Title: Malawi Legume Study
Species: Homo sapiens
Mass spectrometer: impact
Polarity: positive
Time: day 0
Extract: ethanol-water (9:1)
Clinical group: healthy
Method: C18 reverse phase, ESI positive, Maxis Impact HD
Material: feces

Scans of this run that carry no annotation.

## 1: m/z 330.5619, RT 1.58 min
vs [>60%]: 162.0544
s [25-60%]: 190.0522	208.0624	264.0190	282.0291
m [5-25%]: 144.0472	149.0595	192.0331	209.0604	210.0439	228.0550	236.0251	238.0388	239.1722	246.0034	256.0489	285.1864	300.0446

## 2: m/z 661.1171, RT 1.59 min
vs [>60%]: 453.0584
s [25-60%]: 282.0308
m [5-25%]: 174.0259	208.0634	238.0421	246.0092	264.0222	273.0236	284.0269	300.0414	305.0432	453.4079	454.0701	457.0877	471.0694	472.0304	472.0918	509.0204

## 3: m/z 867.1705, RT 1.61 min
vs [>60%]: 453.0617
s [25-60%]: 282.0310	454.0642	471.0664
m [5-25%]: 202.0217	246.0063	264.0208	276.0326	282.0649	283.0275	300.0375	455.0624	472.0751	475.0396	557.5215	593.3973	660.1093	661.1222

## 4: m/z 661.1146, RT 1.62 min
vs [>60%]: 282.0285	453.0609
s [25-60%]: 264.0190	454.0664	471.0695
m [5-25%]: 162.0545	175.0178	190.0492	192.0338	208.0607	220.0300	236.0234	246.0072	254.0336	270.0296	273.0236	283.0341	300.0448

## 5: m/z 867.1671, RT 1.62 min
vs [>60%]: 282.0315	453.0596
s [25-60%]: 471.0724	472.0815	660.1144
m [5-25%]: 246.0109	256.0520	283.0339	300.0286	448.1597	456.0153	471.5236	473.0460	529.6119	584.0475	660.0452	720.2635	807.7872

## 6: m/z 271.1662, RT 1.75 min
vs [>60%]: 271.1660
m [5-25%]: 101.0629	107.0699	115.1003	119.0847	152.0695	154.0874	157.0163	157.0991	160.9924	181.0956	183.9736	184.0348	199.0964	207.0174	223.0349	235.0457	238.0308

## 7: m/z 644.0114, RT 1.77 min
vs [>60%]: 644.0123
m [5-25%]: 149.0648	246.0286	282.0391	298.9697	334.9876	340.2251	385.0478	392.8174	477.5336	482.8022	484.5659	531.0999	547.7827	551.9738	552.8583	623.0188	641.2271

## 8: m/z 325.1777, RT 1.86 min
vs [>60%]: 325.1769
s [25-60%]: 207.1137
m [5-25%]: 129.1017	146.0954	152.0525	153.0551	164.9143	170.1192	179.0781	184.1324	198.9137	246.1354	263.1128	271.0264	275.1525	277.0723	306.0447	306.0771

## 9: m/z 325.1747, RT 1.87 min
vs [>60%]: 325.1748
s [25-60%]: 207.1170
m [5-25%]: 83.0870	145.0595	173.1247	186.9663	189.1052	193.0204	196.1074	201.0967	212.1059	225.1253	241.9394	243.1416	251.0901	255.1195	300.9727	303.1565

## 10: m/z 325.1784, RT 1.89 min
vs [>60%]: 325.1801
s [25-60%]: 207.1101
m [5-25%]: 127.0189	129.0233	137.0013	138.1302	189.1012	197.1281	205.1310	207.9201	208.1112	225.1246	234.0753	242.9450	269.1380	292.0767	298.7340	307.2642

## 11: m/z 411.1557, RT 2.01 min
vs [>60%]: 411.1583
s [25-60%]: 295.0648
m [5-25%]: 140.0702	213.0374	221.0598	223.0762	247.9774	251.1247	269.0888	277.0482	296.0604	308.8393	309.1517	341.2517	344.1087	373.9173	394.1262	409.1307

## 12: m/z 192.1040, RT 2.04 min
vs [>60%]: 192.1036
m [5-25%]: 107.0202	135.0440	139.0915	146.9862	150.0914	151.9431	180.0407	180.9755	183.0526	189.0213
w [<5%]: 110.0617	133.0958	150.9417	151.0053	167.9805	168.9466	177.1368

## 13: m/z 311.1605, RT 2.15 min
vs [>60%]: 311.1623
m [5-25%]: 118.0753	138.0947	149.0606	162.0535	180.9419	193.0855	198.0512	219.8429	220.0534	255.0419	259.1365	266.0272	286.0942	289.2444	291.0801	291.1708	309.1682

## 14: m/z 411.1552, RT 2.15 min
vs [>60%]: 411.1555
s [25-60%]: 187.0432	295.0569	394.1280
m [5-25%]: 141.1073	169.0615	177.0689	212.9189	220.0550	221.0582	235.1261	250.0456	266.0842	284.0945	296.0640	369.1417	395.1304	399.1889

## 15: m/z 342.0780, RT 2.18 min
vs [>60%]: 184.0368
s [25-60%]: 162.0561
m [5-25%]: 131.0027	163.0734	185.0419	199.0416	202.0499	218.0129	236.0146	245.0478	253.1264	255.9930	265.1003	271.0582	290.0823	320.0226	332.2170	333.2270

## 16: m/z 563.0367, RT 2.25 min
vs [>60%]: 293.0138
m [5-25%]: 271.0334	293.9394	294.0125	295.0108	343.1396	345.0081	351.9695	364.9794	449.6602	525.1553
w [<5%]: 172.0735	257.0361	270.9424	314.9890	440.1945	474.3936	555.9426

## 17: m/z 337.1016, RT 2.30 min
vs [>60%]: 337.1040
m [5-25%]: 321.3811
w [<5%]: 109.0291	111.0793	118.0001	120.0861	127.0413	136.0602	156.0154	175.0707	228.0165	236.0282	236.9210	251.9491	278.8896	314.1401	319.2083	335.2011

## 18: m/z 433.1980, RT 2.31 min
vs [>60%]: 433.1983
s [25-60%]: 89.1084	257.0764
m [5-25%]: 123.0477	152.9785	183.1174	193.0653	212.0790	214.1161	221.0634	239.0759	295.1538	299.0900	302.0758	317.1040	346.7028	416.1598	431.1369

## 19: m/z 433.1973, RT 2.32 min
vs [>60%]: 433.1984
m [5-25%]: 89.1073	156.0120	164.0737	211.0733	221.0683	239.0743	271.0426	281.0842	294.1387	299.0957	322.1172	382.9197	414.1572	415.1815	431.1837
w [<5%]: 179.0083	242.7368

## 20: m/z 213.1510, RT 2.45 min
vs [>60%]: 135.1175
s [25-60%]: 195.1383
m [5-25%]: 79.0538	136.1187	139.0725	149.1316	159.1214	177.1270	196.1428	213.1500
w [<5%]: 93.0712	126.0627	133.1008	139.0407	152.1158	174.1095	180.0685	199.9712

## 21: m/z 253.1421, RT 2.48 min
vs [>60%]: 253.1408
m [5-25%]: 85.0665	98.0678	116.0502	127.0375	181.0809	190.0267	193.1210	211.0456	213.0083	219.0072	221.0508	223.0586	234.0932	235.1613	236.1431	237.0808	251.1061

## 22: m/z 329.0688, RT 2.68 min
vs [>60%]: 329.0694
m [5-25%]: 149.0626	181.0183	193.0172	208.9919	209.9993	229.0395	252.0697	253.1074	258.1015	260.1819	278.9757	307.7889	309.0219	311.0634	327.0153	327.1337	327.2164

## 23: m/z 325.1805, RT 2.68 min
vs [>60%]: 126.0920
s [25-60%]: 136.0762
m [5-25%]: 127.0965	137.0634	164.0713	165.0538	182.0830	325.1768
w [<5%]: 78.0376	83.0840	86.0967	182.0537	183.0636	200.0915	289.1301	305.2088	308.1472	309.1261

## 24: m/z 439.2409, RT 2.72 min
vs [>60%]: 251.0727
s [25-60%]: 350.1349	439.2426
m [5-25%]: 115.0614	148.8133	191.0286	195.0307	196.0625	214.0730	254.0746	259.1222	292.0440	292.0915	292.2127	349.1722	351.1419	364.4404	367.1626

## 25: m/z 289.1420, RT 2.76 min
vs [>60%]: 289.1423
m [5-25%]: 102.9677	119.0854	129.1043	134.0602	147.1170	157.0944	159.1073	176.9986	185.1312	191.0280	203.1349	213.1652	222.1212	235.9953	241.1561	264.0645	271.1285

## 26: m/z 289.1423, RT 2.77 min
vs [>60%]: 289.1452
m [5-25%]: 132.0598	144.9801	157.0128	159.1159	167.0772	185.1348	223.0320	236.2403	239.0071	249.1488	264.1395	265.0274	266.0253	271.1479	271.1735	272.1280	282.2365

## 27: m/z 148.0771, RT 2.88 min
vs [>60%]: 148.0778
m [5-25%]: 105.0359	125.0197
w [<5%]: 87.9560	103.0762	116.8974	120.0231	123.9709	124.0140	130.0614	130.0844	133.0544	134.0063	134.0304	134.0611	136.9886

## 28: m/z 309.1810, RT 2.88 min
vs [>60%]: 247.0775	291.1706	309.1779
s [25-60%]: 126.0918	166.0890	265.0844
m [5-25%]: 152.0748	182.0806	184.0992	197.0973	219.0831	221.1035	237.0920	249.1648	264.1817	283.1217	284.6916	292.1800

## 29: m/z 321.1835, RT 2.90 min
vs [>60%]: 196.0988	321.1842
m [5-25%]: 82.0670	83.0903	108.0831	118.0661	126.0914	136.0734	163.0381	165.0927	168.0975	177.0192	178.0871	190.0832	197.1007	305.0965	319.1421	319.1712

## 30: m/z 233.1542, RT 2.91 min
vs [>60%]: 233.1562
m [5-25%]: 91.0578	107.0830	131.0856	143.0894	145.0679	145.1085	149.0094	160.0396	176.1226	180.0542	187.1459	189.0464	201.0290	209.1254	211.1371	215.1428	220.0243

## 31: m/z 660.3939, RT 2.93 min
vs [>60%]: 660.3939
m [5-25%]: 86.1000	130.0849	185.0955	187.1480	203.0959	214.1157	298.1762	299.2165	402.2377	412.2174	430.2350	501.3032	511.2793	529.3002	553.2554	642.2938
w [<5%]: 475.7426

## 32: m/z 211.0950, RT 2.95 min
vs [>60%]: 211.0956
m [5-25%]: 83.0852	95.0850	97.0303	142.0286	147.0175	165.1564	168.0714	175.1093	206.1171
w [<5%]: 125.9856	149.1358	179.0750

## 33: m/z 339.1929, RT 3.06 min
vs [>60%]: 164.0718	182.0821	337.1055
m [5-25%]: 122.0662	126.0900	136.0747	183.0883
w [<5%]: 125.0558	138.8390	164.0402	165.0779	184.1038	196.0990	213.1049	276.1212	290.0476	304.1712	337.1655

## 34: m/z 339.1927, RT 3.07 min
vs [>60%]: 164.0714	182.0816	337.1055
s [25-60%]: 136.0774
m [5-25%]: 126.0936	165.0767	182.0277	183.0839	184.0889	337.1675
w [<5%]: 82.0379	120.0123	129.0697	134.0564	152.0747	253.0489	290.1476	293.0814

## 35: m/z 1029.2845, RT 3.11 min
vs [>60%]: 387.0763	699.1757
s [25-60%]: 369.0655	700.1774
m [5-25%]: 325.0771	343.0831	344.0900	370.0620	388.0799	701.1823
w [<5%]: 307.0649	361.1031	375.0707	389.0824	405.0893	698.2709	703.1794	717.1870

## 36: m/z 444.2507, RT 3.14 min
vs [>60%]: 301.1587	444.2493
s [25-60%]: 152.0709	154.0859
m [5-25%]: 134.0587	145.0670	168.1025	202.8115	213.1048	227.1163	241.1372	259.0077	287.1440	301.1027	302.1600	361.2201	407.4790	442.2242

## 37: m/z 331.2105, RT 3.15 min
vs [>60%]: 331.2097
s [25-60%]: 295.0975
m [5-25%]: 149.0612	203.0838	210.0652	221.0990	234.0724	239.1063	249.0941	267.0996	268.1082	285.1147	296.1030
w [<5%]: 150.0656	231.0799	250.1041	285.1919	329.1935

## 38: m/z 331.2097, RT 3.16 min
vs [>60%]: 331.2124
s [25-60%]: 295.0975
m [5-25%]: 211.0816	249.0922	267.1003	296.0966	329.1931
w [<5%]: 149.0589	190.1000	194.1148	207.0809	210.0661	217.1324	221.1017	225.0931	268.1071	272.1105	277.0914

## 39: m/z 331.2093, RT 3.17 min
vs [>60%]: 331.2086
s [25-60%]: 295.0985
m [5-25%]: 149.0598	267.1040	313.1018	329.1944
w [<5%]: 182.0478	182.0712	221.0983	225.0895	232.0871	240.1523	242.0409	249.0953	268.0770	271.0920	295.0650	329.1621

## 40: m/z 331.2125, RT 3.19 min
vs [>60%]: 331.2115
s [25-60%]: 149.0589	267.1033	295.0942
m [5-25%]: 119.0504	123.0800	145.0672	163.0711	168.1283	179.0865	199.0750	225.0921	249.0915	268.1061	285.1091	296.1032	307.1167	329.1903

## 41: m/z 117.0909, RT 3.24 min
vs [>60%]: 117.0924
s [25-60%]: 89.0614
m [5-25%]: 75.0456	81.0714	103.9987

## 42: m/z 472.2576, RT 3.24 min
vs [>60%]: 347.1732	472.2572
m [5-25%]: 128.0682	140.1318	185.1123	201.0659	212.1465	220.9962	227.1328	256.0915	262.1322	289.1699	311.1589	317.7873	344.0727	351.1620	421.4438	424.7565

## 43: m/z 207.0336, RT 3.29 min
vs [>60%]: 207.0368
s [25-60%]: 95.0473	119.0006	143.9968	176.0947	177.1142	187.0394	190.1002
m [5-25%]: 120.0167	140.0697	145.0299	147.0455	160.0880	180.0441	189.0195	189.0904	190.0113	196.0632

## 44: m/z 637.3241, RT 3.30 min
vs [>60%]: 344.1737	637.3220
s [25-60%]: 343.1653	345.1783
m [5-25%]: 270.1381	271.1461	285.1595	469.2542	512.2383
w [<5%]: 211.1217	239.1564	269.1339	272.1473	329.1544	346.1773	470.2628	634.2937	635.3138

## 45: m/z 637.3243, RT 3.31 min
vs [>60%]: 344.1731	637.3238
s [25-60%]: 343.1646
m [5-25%]: 269.1293	345.1785	469.2569	470.2568
w [<5%]: 270.1343	271.1359	285.1619	286.1640	329.1526	346.1819	471.2632	512.2379	513.2480	514.2517	635.3080

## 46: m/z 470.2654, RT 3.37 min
vs [>60%]: 470.2656
s [25-60%]: 345.1813
m [5-25%]: 346.1869
w [<5%]: 126.0919	133.0642	166.0876	182.0968	211.1268	227.1573	229.1602	271.1467	272.1543	273.1522	285.1632	286.1654	344.1721	468.2487	468.3008

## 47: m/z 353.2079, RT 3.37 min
vs [>60%]: 164.0714	182.0809
m [5-25%]: 126.0896	136.0767	165.0729	177.0523	182.0461	183.0849	294.8066	331.2203	349.0102
w [<5%]: 173.0529	252.0275	253.0331	255.0305	300.9928	312.9205	315.6913

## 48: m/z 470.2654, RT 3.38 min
vs [>60%]: 470.2660
s [25-60%]: 345.1823
m [5-25%]: 346.1860
w [<5%]: 126.0899	166.0852	178.0882	180.1018	182.0967	194.0788	213.1393	271.1467	272.1526	285.1608	286.1610	330.1596	344.1722	347.1839	468.3044

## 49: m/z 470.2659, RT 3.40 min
vs [>60%]: 470.2671
s [25-60%]: 345.1817
m [5-25%]: 346.1849
w [<5%]: 124.0790	126.0917	166.0862	178.0916	180.1044	182.0938	211.1248	257.1288	271.1401	272.1524	285.1596	303.1773	344.1736	347.1904	468.3029

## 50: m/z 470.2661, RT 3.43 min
vs [>60%]: 470.2640
s [25-60%]: 345.1812
m [5-25%]: 124.0741	166.0878	180.1043	211.1227	212.1337	285.1613	344.1766	346.1822	347.1857
w [<5%]: 83.0847	156.0780	273.1562	286.1684	303.1756	345.1206	468.3053

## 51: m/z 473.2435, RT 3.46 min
vs [>60%]: 180.1028
s [25-60%]: 168.1024	303.1706	345.1840	347.1583	471.2675
m [5-25%]: 168.0667	169.1056	181.1066	285.1689	293.1868	294.1856	346.1680	348.1619	470.2696	473.2442
w [<5%]: 272.1569	286.1666

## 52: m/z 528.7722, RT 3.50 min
vs [>60%]: 528.7748
m [5-25%]: 115.0543	120.0816	178.0648	237.1596	248.9328	325.1245	326.1214	341.0741	346.0941	348.1163	423.2686	468.1153	483.3430	496.9574	504.7837	520.2584	527.2097

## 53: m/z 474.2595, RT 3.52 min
vs [>60%]: 180.1033
s [25-60%]: 474.2623
m [5-25%]: 138.0939	168.0994	181.1066	293.1902	305.1862
w [<5%]: 102.0603	110.0554	120.0725	121.0835	162.1150	182.1126	205.0006	306.1797	322.9539	453.3021	472.2451

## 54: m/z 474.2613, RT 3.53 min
vs [>60%]: 180.1028
s [25-60%]: 474.2603
m [5-25%]: 168.1027	181.1071	293.1852	305.1887	306.1883
w [<5%]: 126.0891	139.0428	152.1069	168.0651	181.0833	182.1098	245.1225	275.1810	303.1673	471.2613

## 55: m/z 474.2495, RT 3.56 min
vs [>60%]: 180.1035
s [25-60%]: 305.1922
m [5-25%]: 86.0979	155.1507	179.0993	219.1718	230.1239	302.1563	305.1341	307.1999	349.1031	370.7552	403.1472	444.9817	460.3894	472.1899	472.2384	472.7422

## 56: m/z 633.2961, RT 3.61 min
vs [>60%]: 401.1425	633.2949
s [25-60%]: 383.1285	508.2185
m [5-25%]: 126.0914	266.0395	343.1265	345.1812	346.2108	402.1427	501.2489	509.2096	512.2974	527.2195	576.2943	595.3417	630.3047	630.3450

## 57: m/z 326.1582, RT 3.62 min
vs [>60%]: 326.1550
s [25-60%]: 126.0924
m [5-25%]: 83.0874	168.1024	200.9957	211.8787	228.0883	237.9941	240.1093	258.1412	309.6723	312.7865	317.1462
w [<5%]: 161.0120	168.0799	233.1715	250.9458	295.1328

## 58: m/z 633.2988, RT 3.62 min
vs [>60%]: 401.1382	633.2974
s [25-60%]: 383.1332	402.1422	508.2184	595.3490
m [5-25%]: 166.0839	254.0706	344.1771	345.1794	423.9752	470.2661	509.2138	510.2126	526.2164	596.3510	597.3566	631.3015

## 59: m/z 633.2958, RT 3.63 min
vs [>60%]: 401.1396	633.2992
s [25-60%]: 383.1244	508.2113	526.2279	595.3408
m [5-25%]: 243.9535	303.1745	344.1749	345.1605	350.2566	402.1417	453.1156	470.2758	482.1945	509.2118	596.3591	622.3252

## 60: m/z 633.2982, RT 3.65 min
vs [>60%]: 401.1403	508.2098	633.3001
s [25-60%]: 383.1260	402.1342
m [5-25%]: 211.1356	242.0656	311.1110	340.1932	341.1137	344.1725	359.1333	384.1428	400.1375	509.2162	526.2194	595.3452	596.3512

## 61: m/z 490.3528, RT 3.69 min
vs [>60%]: 472.3436
s [25-60%]: 473.3556	474.3587
m [5-25%]: 148.1243	161.1349	180.1001	213.1654	249.1342	253.1952	263.1622	279.1195	293.1937	299.2428	300.2426	326.1613	358.2139	473.3181	487.1933

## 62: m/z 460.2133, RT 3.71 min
vs [>60%]: 326.1584
s [25-60%]: 326.6624
m [5-25%]: 99.9865	102.0602	142.0454	165.1038	237.0601	320.0738	321.2131	327.0965	328.1503	341.1095	343.0950	384.0919	402.1495	405.0987	437.1562	458.1349

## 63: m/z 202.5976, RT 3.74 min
vs [>60%]: 191.0900
s [25-60%]: 200.0965
m [5-25%]: 122.0971	170.0826	173.0735	178.0818	179.0998	180.0228	182.0883	186.0942	187.1456	188.0909	190.0727	194.1007	198.0810	199.0817	200.0581
w [<5%]: 178.1147

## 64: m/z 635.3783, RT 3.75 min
vs [>60%]: 329.1857
m [5-25%]: 330.1897	343.1630	344.1739	468.2511	593.3303
w [<5%]: 180.0980	211.1255	212.1288	271.1472	285.1616	301.1534	327.1874	401.1432	450.2577	469.2653	594.3441	633.2932

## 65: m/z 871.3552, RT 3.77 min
vs [>60%]: 871.3574
m [5-25%]: 139.0365	173.0991	293.1778	299.9734	349.1675	358.1302	408.6817	565.1995	581.1751	594.0945	598.8126	623.7175	641.1996	670.6470	824.7582	825.7225	856.3160

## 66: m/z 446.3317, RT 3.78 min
vs [>60%]: 430.3324
s [25-60%]: 428.3170
m [5-25%]: 156.1030	161.1342	255.2136	273.2217	429.3231	431.3300
w [<5%]: 128.0703	157.0999	255.1680	256.2176	326.1543	383.3035	430.2693	431.2820	432.3424	446.3279

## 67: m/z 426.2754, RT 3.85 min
vs [>60%]: 426.2754
m [5-25%]: 117.0922	126.0902	134.0999	149.0520	175.1292	180.0764	180.1044	197.1095	293.1938	294.1207	301.1925	304.7688	352.6685	397.9950	412.3277	424.1688	424.2603

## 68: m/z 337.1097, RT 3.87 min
vs [>60%]: 337.1064
s [25-60%]: 326.1597
m [5-25%]: 326.6616	327.1563
w [<5%]: 115.0411	126.0935	207.1001	218.0229	256.1021	263.1534	268.0951	268.1129	275.1208	280.0493	317.8972	318.1383	325.1346	335.1792

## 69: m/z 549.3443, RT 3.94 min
vs [>60%]: 299.1768	300.1838	549.3453
m [5-25%]: 225.1392	226.1465	227.1530	301.1877	424.2591	425.2670	547.3320
w [<5%]: 212.1323	241.1690	257.1674	271.1502	272.1509	302.1823	426.2747	531.3726

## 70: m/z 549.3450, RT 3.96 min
vs [>60%]: 549.3450
s [25-60%]: 299.1770	300.1840
m [5-25%]: 301.1880	425.2687
w [<5%]: 211.1282	212.1340	225.1411	226.1487	227.1538	241.1694	269.1304	271.1443	285.1630	300.1248	424.2614	426.2725	547.3339

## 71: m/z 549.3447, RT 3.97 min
vs [>60%]: 549.3444
s [25-60%]: 299.1761	300.1842
m [5-25%]: 301.1877	424.2620	425.2666
w [<5%]: 197.1090	198.1168	225.1404	226.1486	227.1567	239.1550	240.1645	241.1698	271.1458	285.1625	302.1907	426.2714

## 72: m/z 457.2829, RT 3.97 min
vs [>60%]: 165.1027	180.1035
m [5-25%]: 122.0731	123.0917	124.0736	167.0436	177.1320	181.1049	253.1945	255.2084	305.1866	306.1903	309.1350	314.6856	337.2035	400.7400	402.2010	414.1424

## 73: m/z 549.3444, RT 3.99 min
vs [>60%]: 549.3445
s [25-60%]: 299.1768	300.1833
m [5-25%]: 301.1885	424.2613	425.2665
w [<5%]: 225.1390	226.1476	227.1577	241.1707	271.1427	302.1949	426.2715	547.3403

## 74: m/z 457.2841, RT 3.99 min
vs [>60%]: 165.1026
s [25-60%]: 180.1020
m [5-25%]: 123.0932	162.0887	166.0988	166.1202	180.1348	181.0998	182.0656	277.1968	305.1854	306.1755	316.1435	340.6916	372.7273	395.7711	429.2205	446.7642
